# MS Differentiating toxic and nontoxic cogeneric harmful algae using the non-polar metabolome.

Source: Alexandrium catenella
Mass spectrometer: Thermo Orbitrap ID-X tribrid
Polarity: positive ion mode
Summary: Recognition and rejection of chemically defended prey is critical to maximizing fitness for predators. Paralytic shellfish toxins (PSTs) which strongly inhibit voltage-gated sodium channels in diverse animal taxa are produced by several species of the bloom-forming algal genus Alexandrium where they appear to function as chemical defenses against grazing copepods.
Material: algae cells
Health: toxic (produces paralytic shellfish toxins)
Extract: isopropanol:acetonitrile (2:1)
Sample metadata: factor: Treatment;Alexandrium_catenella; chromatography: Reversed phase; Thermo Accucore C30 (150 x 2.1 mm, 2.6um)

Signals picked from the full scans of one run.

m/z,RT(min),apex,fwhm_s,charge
1278.745,2.03,3.4e6,3,1
535.321,2.03,1.9e6,3,1
614.484,2.03,1.6e6,5,-
658.510,2.03,1.3e6,6,1
570.358,2.03,1.1e6,3,1
776.573,2.03,1.0e6,4,1
574.395,2.03,8.3e5,4,1
820.600,2.03,8.2e5,3,1
1306.776,2.03,7.2e5,4,1
571.342,2.03,6.4e5,3,-
517.310,2.03,5.8e5,3,-
173.448,2.03,5.0e5,4,-
646.455,2.03,3.9e5,4,2
624.442,2.03,3.8e5,5,2
712.463,2.03,3.5e5,6,1
463.131,2.04,2.9e6,3,1
630.379,2.04,1.2e6,3,1
480.157,2.04,1.1e6,3,1
464.130,2.04,7.8e5,3,-
445.120,2.04,7.4e5,3,1
297.082,2.04,6.1e5,3,-
966.045,2.04,4.3e5,3,2
181.122,2.04,4.0e5,4,-
371.101,2.04,7.4e5,3,1
604.406,2.04,7.0e5,3,1
223.064,2.04,5.4e5,3,-
977.583,2.04,5.1e5,3,2
1283.701,2.04,3.8e5,5,1
360.363,2.05,3.0e6,3,1
732.547,2.05,1.6e6,3,1
508.188,2.05,1.2e6,3,1
615.487,2.05,4.9e5,6,-
251.047,2.05,4.8e5,2,-
719.471,2.05,4.7e5,3,1
602.428,2.05,4.4e5,3,2
580.416,2.05,4.0e5,7,2
662.405,2.05,3.7e5,4,2
501.340,2.05,3.6e5,3,-
688.521,2.06,2.9e6,3,1
526.431,2.06,2.3e6,6,1
